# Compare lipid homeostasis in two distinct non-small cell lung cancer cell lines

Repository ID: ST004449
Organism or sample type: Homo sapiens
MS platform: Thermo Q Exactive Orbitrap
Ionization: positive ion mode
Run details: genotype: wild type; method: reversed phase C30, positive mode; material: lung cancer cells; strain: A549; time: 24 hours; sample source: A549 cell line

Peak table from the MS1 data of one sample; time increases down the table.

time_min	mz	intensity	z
27.93	851.6207	1.9e5	-
27.93	919.8814	1.9e5	-
27.95	1020.9730	3.7e5	-
27.95	1018.9652	3.0e5	-
27.95	789.7267	2.3e5	-
27.95	1034.0218	2.2e5	-
27.95	606.9707	2.1e5	-
27.95	1027.9997	1.9e5	-
27.95	998.9216	1.8e5	-
27.97	548.9285	3.1e5	-
27.97	1021.8312	2.0e5	-
27.99	999.9728	4.9e5	1
27.99	990.9421	3.9e5	1
27.99	1006.9963	3.9e5	1
27.99	433.3428	2.1e5	-
28.00	995.9594	5.0e5	1
28.00	1010.0080	3.6e5	1
28.00	1014.0210	2.8e5	-
28.00	710.5171	2.5e5	-
28.00	937.6945	2.0e5	-
28.00	466.3797	2.0e5	-
28.00	776.6852	1.9e5	-
28.00	1016.0288	1.9e5	-
28.02	1003.9864	4.5e5	1
28.02	1014.9494	2.1e5	-
28.02	326.3132	1.9e5	-
28.02	722.5270	1.9e5	-
28.03	443.1828	1.9e5	-
28.04	265.2524	4.2e5	-
28.04	993.9532	3.7e5	1
28.04	773.7312	2.3e5	-
28.04	697.5883	2.2e5	-
28.06	275.1640	2.1e5	-
28.10	587.5508	3.4e5	-
28.10	977.9714	2.3e5	-
28.10	404.2442	2.1e5	-
28.12	981.9846	2.4e5	-
28.13	985.9935	1.9e5	-
28.14	1044.9540	2.9e5	-
28.14	735.6704	2.6e5	-
28.14	979.9773	2.5e5	-
28.14	551.2407	2.3e5	-
28.16	1311.1889	2.6e5	-
28.16	724.7296	2.3e5	-
28.16	269.1382	2.1e5	-
28.16	674.5915	1.9e5	-
28.17	720.5113	2.3e5	-
28.17	937.6965	2.0e5	-
28.19	1014.9502	2.2e5	-
28.19	791.7351	2.2e5	-
28.19	770.7161	1.9e5	-
28.20	1057.9680	2.3e5	-
28.20	421.3505	1.9e5	-
28.21	577.4474	2.9e5	-
28.21	672.4894	2.3e5	-
28.26	635.4891	3.7e5	-
28.26	711.6877	1.9e5	-
28.27	890.8906	6.4e5	1
28.27	815.7784	2.6e5	-
28.27	722.5270	2.5e5	-
28.27	609.5935	2.3e5	-
28.28	614.4470	1.9e5	-
28.30	830.7714	2.2e5	-
28.31	433.3305	2.2e5	-
28.31	802.7022	2.2e5	-
28.31	781.6920	2.1e5	-
28.31	1252.1448	2.0e5	-
28.31	330.1625	2.0e5	-
28.33	498.2850	2.0e5	-
28.36	718.6454	2.2e5	-
28.37	417.3764	3.0e5	-
28.37	1246.1641	2.1e5	-
28.37	525.4701	1.8e5	-
28.38	789.7272	2.4e5	-
28.38	712.6421	2.0e5	-
28.38	1021.8316	2.0e5	-
28.40	658.6235	7.0e5	-
28.40	643.6046	2.3e5	-
28.41	368.3886	2.7e5	-
28.41	755.7430	2.3e5	-
28.41	1247.1684	1.9e5	-
28.41	998.9220	1.9e5	-
28.43	609.5933	2.3e5	-
28.44	1312.1919	2.6e5	-
28.44	723.7088	2.3e5	-
28.45	284.2663	2.0e5	-
28.47	461.1932	1.9e5	-
28.47	223.0634	1.9e5	-
28.48	698.6473	7.8e5	-
28.48	1000.8734	2.8e5	-
28.48	776.6852	2.6e5	-
28.48	418.2587	2.1e5	-
28.48	542.3378	1.8e5	-
28.50	694.4960	2.9e5	-
28.50	643.5780	2.0e5	-
28.50	690.6419	1.9e5	-
28.51	518.2593	2.0e5	-
28.51	677.6916	1.8e5	-
28.53	922.7033	1.9e5	-
28.54	987.8883	3.6e5	-
